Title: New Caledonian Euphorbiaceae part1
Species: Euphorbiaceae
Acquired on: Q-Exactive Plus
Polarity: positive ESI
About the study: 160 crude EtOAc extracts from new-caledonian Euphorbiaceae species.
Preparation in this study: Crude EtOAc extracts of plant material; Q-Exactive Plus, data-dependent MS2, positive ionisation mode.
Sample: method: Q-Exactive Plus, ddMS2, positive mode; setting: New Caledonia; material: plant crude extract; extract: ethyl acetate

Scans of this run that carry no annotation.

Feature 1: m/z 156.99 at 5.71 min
[{74.9379, 31}|{92.9483, 10}|{97.0078, 4}|{106.9920, 9}|{115.9640, 100}|{125.0024, 12}|{133.9744, 20}]

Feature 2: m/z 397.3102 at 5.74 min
[{63.9787, 15}|{81.0703, 27}|{95.0858, 42}|{98.0967, 13}|{105.0700, 13}|{107.0857, 22}|{109.1014, 28}|{119.0854, 19}|{121.1013, 40}|{123.1169, 14}|{133.1012, 26}|{135.1167, 35}|{147.1166, 73}|{149.1325, 20}|{161.1322, 100}|{163.1480, 14}|{191.1790, 23}|{203.1795, 19}]

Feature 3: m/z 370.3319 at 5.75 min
[{60.0450, 100}|{67.0548, 8}|{69.0705, 7}|{74.0605, 5}|{81.0703, 13}|{83.0860, 5}|{93.0702, 5}|{95.0859, 14}|{107.0493, 6}|{107.0857, 5}|{109.1014, 6}|{116.1071, 46}|{121.1015, 6}|{123.1170, 5}|{167.0707, 5}|{217.0493, 5}|{280.2635, 17}|{298.2744, 9}]

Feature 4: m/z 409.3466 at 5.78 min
[{81.0703, 24}|{95.0858, 66}|{107.0857, 52}|{109.1013, 39}|{119.0856, 21}|{121.1012, 49}|{133.1011, 31}|{135.1167, 25}|{147.1167, 27}|{149.1323, 57}|{161.1322, 20}|{163.1479, 34}|{175.1479, 36}|{177.1635, 70}|{187.1479, 26}|{189.1635, 29}|{203.1792, 100}|{205.1585, 56}]

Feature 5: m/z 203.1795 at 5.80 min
[{55.0548, 6}|{67.0547, 5}|{69.0704, 9}|{81.0702, 11}|{91.0545, 6}|{93.0702, 8}|{95.0857, 26}|{105.0700, 32}|{107.0857, 18}|{109.1013, 25}|{119.0855, 29}|{121.1012, 11}|{133.1010, 100}|{134.1042, 6}|{147.1166, 46}|{161.1322, 23}|{175.1478, 11}|{203.1791, 65}]

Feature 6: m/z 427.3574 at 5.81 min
[{81.0703, 43}|{95.0858, 100}|{107.0858, 63}|{109.1013, 76}|{119.0855, 49}|{121.1013, 59}|{133.1010, 38}|{135.1167, 46}|{147.1166, 54}|{149.1323, 55}|{161.1324, 46}|{163.1478, 45}|{175.1480, 64}|{177.1638, 58}|{189.1635, 65}|{190.1713, 59}|{191.1794, 39}|{203.1792, 100}]

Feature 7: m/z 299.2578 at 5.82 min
[{55.0550, 41}|{57.0705, 23}|{60.0451, 19}|{67.0548, 31}|{69.0704, 100}|{81.0703, 64}|{83.0860, 75}|{95.0858, 65}|{97.1015, 72}|{107.0858, 24}|{109.1015, 37}|{111.1171, 19}|{121.1013, 38}|{123.1170, 20}|{133.1013, 24}|{135.1170, 26}|{149.1325, 17}|{161.1323, 20}]

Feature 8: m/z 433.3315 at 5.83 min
[{64.0836, 34}|{81.0703, 19}|{95.0859, 43}|{107.0857, 30}|{109.1013, 32}|{119.0856, 31}|{121.1012, 23}|{125.0961, 26}|{133.1009, 32}|{135.1166, 27}|{147.1166, 40}|{149.1321, 28}|{161.1324, 20}|{163.1482, 18}|{175.1482, 16}|{189.1636, 35}|{191.1794, 100}|{397.3097, 16}]

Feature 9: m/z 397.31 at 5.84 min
[{81.0703, 37}|{95.0858, 75}|{107.0857, 46}|{109.1013, 52}|{119.0857, 43}|{121.1013, 63}|{125.0961, 100}|{133.1012, 82}|{135.1166, 43}|{147.1167, 54}|{149.1323, 30}|{159.1165, 34}|{161.1323, 40}|{175.1480, 30}|{191.1794, 30}|{203.1795, 31}|{215.1792, 27}|{397.3103, 32}]

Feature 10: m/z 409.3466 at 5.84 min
[{81.0703, 32}|{95.0858, 81}|{107.0857, 55}|{109.1014, 37}|{119.0855, 24}|{121.1012, 53}|{133.1012, 32}|{135.1168, 32}|{147.1167, 28}|{149.1323, 53}|{161.1323, 28}|{163.1479, 40}|{175.1479, 43}|{177.1635, 85}|{187.1477, 29}|{189.1636, 38}|{203.1793, 100}|{205.1586, 65}]

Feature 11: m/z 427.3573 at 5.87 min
[{81.0704, 38}|{95.0859, 100}|{107.0857, 66}|{109.1014, 71}|{119.0857, 39}|{121.1013, 65}|{133.1011, 38}|{135.1167, 45}|{147.1167, 40}|{149.1324, 30}|{161.1324, 48}|{163.1480, 35}|{175.1481, 58}|{177.1636, 33}|{187.1476, 27}|{189.1635, 32}|{203.1793, 47}|{205.1587, 30}]

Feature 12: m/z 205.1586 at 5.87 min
[{69.0704, 28}|{83.0860, 17}|{93.0701, 22}|{95.0858, 44}|{107.0858, 82}|{109.1012, 21}|{119.0856, 40}|{121.1013, 85}|{131.0853, 19}|{133.1011, 38}|{135.1167, 31}|{145.1011, 75}|{149.1325, 17}|{163.1116, 97}|{175.1480, 100}|{177.1635, 39}|{187.1480, 62}|{205.1587, 59}]

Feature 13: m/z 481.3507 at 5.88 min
[{61.0270, 4}|{81.0707, 3}|{243.7627, 3}|{403.3161, 5}|{421.3283, 71}|{422.3277, 6}|{481.3507, 100}]

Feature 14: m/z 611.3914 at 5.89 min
[{54.9251, 1}|{72.9073, 1}|{105.8807, 1}|{106.8977, 2}|{149.1316, 1}|{279.0873, 3}|{293.1056, 5}|{297.1006, 2}|{311.1134, 2}|{313.1318, 13}|{372.0098, 2}|{463.2173, 2}|{465.2301, 13}|{467.2466, 7}|{481.2620, 6}|{483.2781, 8}|{567.4008, 16}|{611.3920, 100}]

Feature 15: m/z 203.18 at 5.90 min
[{69.0705, 11}|{81.0704, 16}|{83.0862, 7}|{91.0547, 5}|{93.0703, 7}|{95.0859, 42}|{105.0702, 30}|{107.0858, 27}|{109.1014, 34}|{119.0857, 43}|{121.1014, 17}|{133.1012, 100}|{134.1048, 7}|{135.1169, 6}|{147.1168, 59}|{161.1324, 29}|{175.1484, 10}|{203.1795, 88}]

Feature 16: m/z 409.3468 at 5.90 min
[{81.0704, 24}|{93.0702, 16}|{95.0859, 69}|{107.0858, 100}|{109.1015, 44}|{119.0857, 19}|{121.1013, 42}|{133.1012, 22}|{135.1169, 24}|{147.1166, 19}|{149.1325, 32}|{163.1482, 18}|{175.1480, 32}|{177.1638, 70}|{187.1481, 26}|{189.1637, 20}|{203.1793, 31}|{205.1586, 82}]

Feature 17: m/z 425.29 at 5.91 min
[{55.0549, 18}|{67.0548, 71}|{69.0705, 32}|{79.0547, 18}|{81.0704, 100}|{83.0859, 23}|{93.0703, 30}|{95.0859, 86}|{97.0287, 63}|{99.0444, 18}|{107.0858, 28}|{109.1014, 54}|{119.0856, 23}|{121.1013, 35}|{123.1169, 30}|{133.1012, 26}|{135.1168, 30}|{175.1480, 18}]

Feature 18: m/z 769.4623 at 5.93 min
[{63.9448, 4}|{368.2318, 1}|{481.3142, 3}|{515.3000, 1}|{594.4007, 2}|{628.3831, 7}|{629.3857, 1}|{635.3534, 2}|{649.3704, 1}|{655.3862, 2}|{741.4672, 19}|{742.4717, 4}|{769.4622, 100}]

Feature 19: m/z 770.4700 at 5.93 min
[{63.9023, 5}|{63.9061, 4}|{481.3156, 4}|{482.3211, 1}|{515.2999, 2}|{526.3428, 1}|{537.3104, 1}|{594.3954, 4}|{595.4058, 1}|{628.3852, 10}|{629.3853, 6}|{635.3561, 3}|{649.3714, 2}|{656.3939, 1}|{741.4686, 23}|{742.4686, 15}|{743.4778, 2}|{770.4646, 100}]

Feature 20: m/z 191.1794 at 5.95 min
[{55.0548, 8}|{69.0704, 24}|{79.0546, 7}|{81.0703, 15}|{83.0860, 16}|{93.0703, 17}|{95.0859, 65}|{96.0891, 3}|{97.1017, 10}|{105.9634, 10}|{107.0858, 40}|{109.1013, 46}|{121.1013, 76}|{123.1166, 6}|{135.1168, 72}|{149.1325, 29}|{163.0276, 7}|{191.1793, 100}]

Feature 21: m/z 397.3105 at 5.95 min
[{81.0703, 44}|{95.0859, 73}|{105.0701, 15}|{107.0858, 24}|{109.1014, 46}|{119.0856, 24}|{121.1013, 45}|{123.1169, 35}|{133.1012, 31}|{135.1168, 32}|{137.1324, 51}|{147.1168, 100}|{149.1325, 24}|{159.1168, 18}|{161.1324, 69}|{173.1324, 20}|{191.1793, 19}|{203.1795, 29}]

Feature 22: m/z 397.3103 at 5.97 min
[{81.0703, 29}|{95.0858, 51}|{107.0858, 24}|{109.1013, 35}|{119.0856, 26}|{121.1013, 41}|{123.1168, 25}|{133.1011, 33}|{135.1168, 33}|{137.1323, 28}|{147.1167, 96}|{148.1199, 17}|{149.1323, 19}|{161.1323, 100}|{162.1356, 20}|{173.1324, 15}|{191.1792, 23}|{203.1793, 23}]

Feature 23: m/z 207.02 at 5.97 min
[{64.0369, 4}|{81.0703, 3}|{107.0857, 3}|{115.9642, 100}|{133.1011, 5}|{133.9746, 25}|{135.1164, 3}|{150.1360, 3}|{161.1321, 16}|{184.0016, 3}|{189.1640, 4}]

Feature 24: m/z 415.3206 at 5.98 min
[{81.0703, 16}|{95.0859, 44}|{107.0859, 28}|{109.1013, 35}|{119.0855, 30}|{121.1012, 41}|{123.1171, 19}|{133.1012, 31}|{135.1166, 48}|{147.1166, 81}|{149.1321, 30}|{161.1322, 100}|{163.1475, 30}|{175.1478, 16}|{179.1425, 41}|{189.1636, 40}|{191.1789, 35}|{203.1795, 24}]

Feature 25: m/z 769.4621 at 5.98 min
[{63.9718, 3}|{63.9756, 2}|{481.3189, 2}|{515.2983, 2}|{526.3359, 1}|{594.4031, 3}|{628.3828, 7}|{629.3892, 1}|{635.3500, 3}|{655.3974, 1}|{741.4663, 18}|{742.4711, 3}|{769.4615, 100}]

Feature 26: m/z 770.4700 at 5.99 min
[{204.8478, 1}|{346.9284, 1}|{481.3169, 3}|{526.3376, 1}|{594.3990, 4}|{595.3997, 1}|{621.4080, 1}|{628.3797, 9}|{629.3869, 5}|{635.3502, 4}|{741.4647, 24}|{742.4711, 16}|{743.4805, 2}|{770.4645, 100}]

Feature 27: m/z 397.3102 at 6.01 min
[{81.0704, 20}|{95.0859, 39}|{105.0700, 12}|{107.0856, 17}|{109.1013, 26}|{119.0857, 19}|{121.1013, 30}|{123.1169, 16}|{133.1011, 23}|{135.1167, 23}|{137.1322, 18}|{147.1167, 59}|{149.1323, 13}|{161.1323, 100}|{163.1480, 12}|{189.1636, 14}|{191.1793, 23}|{203.1795, 17}]

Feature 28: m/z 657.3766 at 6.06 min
[{203.0315, 100}|{477.3309, 5}|{657.3763, 85}]

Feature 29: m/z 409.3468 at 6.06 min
[{81.0703, 48}|{95.0859, 100}|{107.0858, 67}|{109.1014, 60}|{119.0857, 35}|{121.1013, 60}|{133.1012, 44}|{135.1168, 39}|{147.1166, 36}|{149.1324, 60}|{161.1322, 36}|{163.1481, 47}|{175.1481, 51}|{177.1637, 60}|{187.1480, 56}|{189.1637, 82}|{203.1793, 72}|{205.1587, 33}]

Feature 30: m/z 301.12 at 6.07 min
[{60.0450, 11}|{105.0702, 3}|{107.0857, 4}|{109.1013, 3}|{225.0886, 15}|{243.0446, 75}|{255.0164, 9}|{258.0683, 100}|{259.0757, 51}|{301.1212, 48}]

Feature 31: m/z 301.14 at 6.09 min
[{57.0704, 3}|{60.0450, 4}|{71.0861, 3}|{80.9919, 4}|{121.1015, 4}|{122.9953, 4}|{137.0963, 5}|{152.8969, 3}|{176.7923, 4}|{225.0880, 6}|{243.0449, 58}|{253.0768, 4}|{255.0181, 6}|{258.0685, 100}|{259.0758, 44}]

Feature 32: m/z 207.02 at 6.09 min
[{95.0859, 13}|{115.9643, 100}|{116.9727, 3}|{133.9746, 23}|{150.0268, 5}|{184.0016, 4}]

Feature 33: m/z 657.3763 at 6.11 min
[{67.9054, 5}|{74.0945, 4}|{95.0861, 6}|{142.1294, 4}|{165.0578, 5}|{203.0315, 100}|{266.3037, 4}|{477.3319, 6}|{657.3737, 67}]

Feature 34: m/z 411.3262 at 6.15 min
[{69.0705, 19}|{81.0704, 24}|{83.0860, 68}|{93.0701, 19}|{95.0859, 63}|{107.0858, 59}|{109.1014, 34}|{119.0857, 65}|{121.1013, 76}|{133.1011, 37}|{135.1168, 36}|{147.1168, 25}|{149.1324, 20}|{163.1482, 21}|{175.1480, 48}|{177.1637, 45}|{189.1637, 100}|{191.1797, 19}]

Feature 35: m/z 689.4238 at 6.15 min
[{495.3656, 100}|{496.3702, 11}|{689.4228, 94}]

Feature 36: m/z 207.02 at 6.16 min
[{95.0859, 13}|{115.9643, 100}|{116.9720, 4}|{133.9747, 22}|{184.0014, 3}]

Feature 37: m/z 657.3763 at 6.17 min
[{203.0314, 100}|{477.3330, 14}|{657.3761, 67}]

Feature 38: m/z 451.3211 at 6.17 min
[{63.9096, 12}|{81.0704, 17}|{83.0496, 27}|{95.0495, 100}|{95.0859, 16}|{107.0858, 12}|{109.1016, 8}|{119.0856, 10}|{121.1013, 12}|{133.1011, 11}|{139.0752, 15}|{145.1008, 9}|{159.1168, 8}|{161.1321, 9}|{165.0911, 7}|{173.1328, 9}|{311.2366, 13}|{451.3268, 7}]

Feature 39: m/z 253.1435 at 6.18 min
[{137.0596, 18}|{163.0752, 8}|{165.0546, 5}|{174.0675, 3}|{175.0753, 3}|{179.0703, 5}|{203.1065, 14}|{221.1171, 100}|{222.1204, 7}]

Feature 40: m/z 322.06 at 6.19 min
[{212.9855, 9}|{213.9879, 2}|{233.0354, 3}|{278.0341, 6}|{286.0842, 2}|{289.0265, 2}|{306.0289, 27}|{307.0320, 6}|{308.0268, 5}|{322.0559, 100}]

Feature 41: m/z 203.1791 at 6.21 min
[{55.0549, 7}|{69.0704, 11}|{81.0703, 13}|{83.0860, 5}|{91.0546, 5}|{93.0701, 7}|{95.0858, 31}|{105.0701, 35}|{107.0858, 18}|{109.1013, 26}|{119.0856, 39}|{121.1012, 15}|{123.1171, 5}|{133.1011, 66}|{147.1167, 58}|{161.1323, 31}|{175.1479, 9}|{203.1793, 100}]

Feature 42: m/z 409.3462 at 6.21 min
[{81.0704, 41}|{95.0859, 100}|{107.0859, 66}|{109.1015, 62}|{119.0857, 36}|{121.1013, 58}|{123.1170, 29}|{133.1012, 37}|{135.1168, 41}|{147.1168, 37}|{149.1325, 60}|{161.1325, 29}|{163.1481, 50}|{175.1483, 52}|{177.1639, 64}|{187.1482, 43}|{189.1638, 90}|{203.1795, 72}]

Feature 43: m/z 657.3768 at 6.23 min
[{113.8804, 2}|{203.0316, 58}|{230.1009, 4}|{536.4124, 3}|{542.7473, 3}|{613.3864, 21}|{657.3756, 100}]

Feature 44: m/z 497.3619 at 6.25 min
[{81.0705, 39}|{95.0859, 100}|{107.0859, 76}|{109.1015, 87}|{119.0856, 48}|{121.1014, 88}|{133.1013, 56}|{135.1167, 67}|{147.1169, 55}|{149.1328, 39}|{161.1326, 37}|{175.1483, 52}|{187.1484, 43}|{189.1640, 34}|{191.1794, 46}|{201.1638, 95}|{203.1792, 59}|{215.1802, 34}]

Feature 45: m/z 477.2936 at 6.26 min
[{208.0943, 12}|{292.1879, 67}|{293.1914, 7}|{378.2250, 6}|{391.2202, 11}|{406.2563, 100}|{407.2601, 13}|{477.2933, 64}]

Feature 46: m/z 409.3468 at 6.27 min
[{81.0704, 36}|{95.0859, 100}|{107.0858, 66}|{109.1015, 51}|{119.0857, 32}|{121.1014, 55}|{133.1012, 32}|{135.1168, 34}|{147.1168, 26}|{149.1325, 41}|{161.1325, 26}|{163.1481, 30}|{175.1481, 40}|{177.1638, 49}|{187.1481, 32}|{189.1638, 48}|{203.1793, 28}|{205.1587, 27}]

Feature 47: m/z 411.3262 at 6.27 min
[{69.0705, 20}|{81.0704, 23}|{83.0860, 69}|{93.0703, 17}|{95.0859, 59}|{107.0858, 49}|{109.1014, 32}|{119.0857, 62}|{121.1014, 71}|{133.1013, 36}|{135.1169, 34}|{147.1168, 22}|{149.1324, 19}|{163.1481, 22}|{175.1482, 54}|{177.1639, 43}|{189.1637, 100}|{203.1794, 19}]

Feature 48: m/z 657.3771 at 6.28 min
[{64.9947, 2}|{155.1841, 2}|{203.0313, 43}|{477.3334, 10}|{538.3809, 2}|{613.3793, 2}|{657.3762, 100}]

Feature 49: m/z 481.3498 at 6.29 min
[{63.9360, 1}|{63.9397, 10}|{231.2151, 1}|{235.1075, 1}|{256.9004, 1}|{259.1331, 1}|{339.3566, 1}|{421.3235, 3}|{439.3281, 1}|{481.3499, 100}]

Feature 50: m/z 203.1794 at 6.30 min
[{55.0550, 6}|{64.0161, 7}|{69.0706, 8}|{81.0705, 13}|{83.0861, 5}|{93.0703, 6}|{95.0860, 37}|{105.0703, 34}|{107.0860, 18}|{109.1016, 21}|{119.0859, 40}|{121.1016, 19}|{133.1014, 54}|{147.1170, 67}|{148.1201, 5}|{161.1328, 34}|{175.1484, 7}|{203.1797, 100}]

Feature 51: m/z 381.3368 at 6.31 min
[{55.0550, 15}|{67.0549, 52}|{69.0705, 37}|{81.0704, 90}|{83.0861, 33}|{93.0703, 19}|{95.0860, 100}|{97.1016, 27}|{107.0859, 24}|{109.1015, 72}|{119.0857, 11}|{121.1014, 33}|{123.1170, 32}|{135.1169, 32}|{137.1326, 12}|{149.1325, 16}|{327.3047, 17}|{345.3150, 18}]

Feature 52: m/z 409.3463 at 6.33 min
[{81.0705, 51}|{95.0860, 100}|{105.0703, 43}|{107.0860, 78}|{109.1016, 58}|{119.0859, 38}|{121.1015, 52}|{133.1014, 32}|{135.1171, 36}|{147.1171, 53}|{149.1326, 59}|{161.1325, 32}|{163.1484, 31}|{175.1483, 34}|{177.1640, 33}|{187.1483, 34}|{189.1639, 33}|{203.1798, 30}]

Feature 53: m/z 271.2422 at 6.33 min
[{81.0704, 63}|{95.0860, 79}|{105.0703, 28}|{107.0859, 35}|{109.1015, 51}|{119.0858, 27}|{121.1014, 31}|{123.1170, 27}|{133.1013, 32}|{135.1169, 35}|{147.1170, 34}|{149.1325, 34}|{161.1325, 53}|{175.1483, 62}|{189.1638, 48}|{201.1638, 24}|{215.1795, 32}|{271.2421, 100}]

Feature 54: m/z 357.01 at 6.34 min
[{63.9760, 2}|{268.9950, 1}|{312.9950, 1}|{313.9917, 4}|{320.0434, 1}|{322.0439, 1}|{324.9837, 1}|{340.9933, 2}|{341.9870, 10}|{342.9914, 1}|{357.0105, 100}]

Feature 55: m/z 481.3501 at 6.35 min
[{63.9381, 5}|{63.9416, 21}|{89.0601, 7}|{161.0088, 2}|{181.2195, 2}|{227.1999, 2}|{403.6850, 2}|{481.3502, 100}]

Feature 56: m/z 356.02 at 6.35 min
[{266.9976, 2}|{291.0411, 2}|{302.0338, 3}|{305.0205, 2}|{310.9854, 3}|{311.9948, 13}|{312.9986, 4}|{313.9919, 8}|{319.0370, 2}|{320.0437, 9}|{321.0481, 3}|{322.0420, 2}|{322.9874, 2}|{339.9900, 28}|{340.9936, 10}|{341.9872, 16}|{356.0167, 100}]

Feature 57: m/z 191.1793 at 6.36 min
[{55.0549, 7}|{67.0548, 5}|{69.0704, 27}|{79.0547, 4}|{81.0703, 14}|{83.0859, 14}|{93.0702, 22}|{95.0858, 76}|{97.1015, 12}|{107.0857, 44}|{109.1014, 37}|{121.1012, 80}|{122.1047, 4}|{123.1167, 6}|{135.1168, 71}|{136.1200, 4}|{149.1324, 20}|{191.1793, 100}]

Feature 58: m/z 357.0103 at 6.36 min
[{63.8969, 2}|{268.9939, 1}|{293.0391, 1}|{312.9830, 1}|{313.9922, 6}|{314.9940, 1}|{315.9891, 1}|{320.0453, 1}|{322.0427, 2}|{324.9845, 1}|{341.9872, 10}|{342.9901, 3}|{343.9844, 1}|{357.0107, 100}]

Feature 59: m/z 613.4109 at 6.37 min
[{95.0859, 90}|{97.0290, 38}|{107.0857, 42}|{109.1015, 79}|{115.0393, 33}|{119.0855, 32}|{121.1013, 62}|{123.1170, 40}|{135.1168, 57}|{137.1324, 37}|{149.1324, 61}|{189.1637, 68}|{191.1794, 100}|{201.1635, 67}|{203.1797, 94}|{205.1953, 70}|{215.1795, 46}|{261.1844, 33}]

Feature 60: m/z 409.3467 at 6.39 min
[{81.0703, 51}|{95.0859, 100}|{105.0702, 39}|{107.0858, 62}|{109.1013, 64}|{119.0856, 36}|{121.1013, 52}|{133.1011, 31}|{135.1168, 37}|{147.1167, 53}|{149.1324, 74}|{161.1321, 34}|{163.1480, 46}|{175.1482, 41}|{177.1636, 50}|{187.1479, 44}|{189.1636, 55}|{203.1793, 46}]

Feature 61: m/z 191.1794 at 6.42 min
[{55.0549, 7}|{63.9496, 10}|{63.9533, 13}|{69.0705, 30}|{81.0705, 16}|{83.0859, 16}|{93.0702, 25}|{95.0859, 72}|{97.1016, 11}|{105.0702, 7}|{105.9633, 7}|{107.0858, 52}|{109.1014, 41}|{121.1013, 90}|{135.1169, 68}|{149.1323, 21}|{163.0272, 8}|{191.1795, 100}]

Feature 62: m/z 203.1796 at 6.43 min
[{55.0549, 7}|{69.0705, 9}|{81.0703, 20}|{83.0860, 5}|{93.0704, 11}|{95.0859, 57}|{105.0701, 29}|{107.0858, 29}|{109.1014, 45}|{119.0856, 43}|{121.1013, 21}|{123.1170, 8}|{133.1012, 91}|{135.1167, 6}|{147.1167, 70}|{161.1324, 27}|{175.1481, 12}|{203.1794, 100}]

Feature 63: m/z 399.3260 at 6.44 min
[{57.0706, 12}|{69.0705, 14}|{81.0704, 73}|{83.0859, 12}|{95.0859, 100}|{107.0858, 14}|{109.1014, 46}|{121.1012, 19}|{123.1169, 45}|{133.1013, 11}|{135.1169, 21}|{137.1324, 98}|{147.1166, 15}|{149.1323, 18}|{161.1324, 11}|{173.1325, 17}|{175.1480, 16}|{203.1793, 16}]

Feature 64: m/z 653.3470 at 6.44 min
[{245.0820, 13}|{261.0782, 49}|{263.0939, 23}|{275.0940, 16}|{277.0739, 10}|{279.0891, 19}|{280.0600, 12}|{281.1041, 15}|{291.0950, 11}|{320.0914, 100}|{322.1074, 21}|{335.1151, 28}|{353.1254, 34}|{505.2205, 11}|{507.2410, 31}|{509.2570, 17}|{523.2727, 14}|{525.2880, 19}]

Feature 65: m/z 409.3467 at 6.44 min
[{81.0704, 27}|{93.0703, 16}|{95.0859, 60}|{105.0702, 19}|{107.0859, 37}|{109.1015, 28}|{119.0858, 17}|{121.1014, 37}|{133.1013, 16}|{135.1171, 21}|{149.1325, 48}|{161.1326, 17}|{163.1482, 34}|{177.1638, 100}|{187.1481, 19}|{189.1637, 16}|{203.1797, 23}|{205.1588, 39}]

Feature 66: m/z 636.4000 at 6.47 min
[{95.0858, 6}|{109.1014, 3}|{121.1011, 3}|{145.0285, 4}|{147.1166, 3}|{163.0387, 100}|{164.0422, 12}|{175.1480, 3}|{177.1638, 6}|{181.0492, 13}|{189.1635, 6}|{201.1638, 4}|{203.1791, 14}|{205.1589, 8}]

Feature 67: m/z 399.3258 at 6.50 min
[{57.0705, 17}|{64.0549, 28}|{71.0860, 16}|{81.0703, 75}|{95.0859, 100}|{107.0857, 22}|{109.1013, 45}|{121.1011, 26}|{123.1169, 43}|{135.1170, 19}|{137.1323, 98}|{147.1169, 23}|{149.1321, 20}|{159.1161, 16}|{161.1326, 19}|{173.1324, 21}|{175.1480, 19}|{203.1794, 15}]

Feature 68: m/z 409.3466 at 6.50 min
[{81.0703, 47}|{93.0701, 29}|{95.0858, 96}|{107.0858, 67}|{109.1013, 55}|{119.0855, 35}|{121.1012, 74}|{133.1009, 29}|{135.1168, 36}|{147.1167, 30}|{149.1323, 72}|{163.1479, 49}|{175.1479, 39}|{177.1636, 100}|{187.1481, 33}|{189.1637, 36}|{203.1792, 70}|{205.1585, 53}]

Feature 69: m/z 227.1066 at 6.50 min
[{91.0544, 6}|{105.0701, 5}|{107.0493, 33}|{117.0700, 17}|{121.0282, 3}|{121.0649, 8}|{123.0441, 41}|{135.0439, 100}|{136.0472, 5}|{149.0595, 18}|{181.1011, 5}|{209.0958, 4}|{212.0826, 3}|{227.1064, 57}]

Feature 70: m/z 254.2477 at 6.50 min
[{55.0549, 28}|{57.0705, 58}|{69.0704, 79}|{71.0861, 31}|{81.0703, 36}|{83.0859, 100}|{95.0858, 32}|{97.1015, 70}|{100.0759, 26}|{109.1012, 23}|{111.0805, 20}|{111.1170, 22}|{114.0914, 25}|{121.1012, 24}|{135.1167, 29}|{149.1323, 25}|{219.2104, 21}|{254.2475, 20}]

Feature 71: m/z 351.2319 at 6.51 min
[{69.0704, 14}|{81.0703, 37}|{95.0858, 15}|{105.0701, 7}|{107.0493, 4}|{117.0700, 6}|{123.0440, 11}|{135.0439, 42}|{137.1323, 6}|{149.0595, 6}|{227.1064, 100}|{228.1096, 6}]

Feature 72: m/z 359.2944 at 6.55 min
[{81.0703, 27}|{85.0653, 25}|{95.0859, 66}|{107.0858, 41}|{109.1014, 100}|{119.0857, 21}|{121.1012, 43}|{123.1170, 20}|{127.1118, 41}|{133.1012, 36}|{135.1166, 29}|{147.1167, 31}|{149.1325, 19}|{161.1322, 20}|{173.1325, 23}|{187.1480, 19}|{189.1637, 29}|{229.1950, 29}]

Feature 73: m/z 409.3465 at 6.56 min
[{81.0703, 38}|{95.0859, 100}|{105.0701, 27}|{107.0857, 77}|{109.1014, 55}|{119.0856, 28}|{121.1012, 52}|{133.1012, 35}|{135.1168, 37}|{147.1166, 31}|{149.1324, 47}|{163.1479, 40}|{175.1479, 44}|{177.1637, 73}|{187.1480, 41}|{189.1638, 59}|{203.1794, 44}|{205.1586, 53}]

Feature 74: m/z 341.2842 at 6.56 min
[{81.0703, 39}|{85.0652, 27}|{93.0702, 28}|{95.0859, 100}|{107.0858, 77}|{109.1014, 66}|{119.0857, 37}|{121.1013, 98}|{123.1170, 31}|{133.1011, 47}|{135.1168, 46}|{147.1167, 45}|{159.1168, 24}|{161.1324, 38}|{163.1479, 26}|{175.1480, 25}|{189.1636, 66}|{203.1794, 34}]
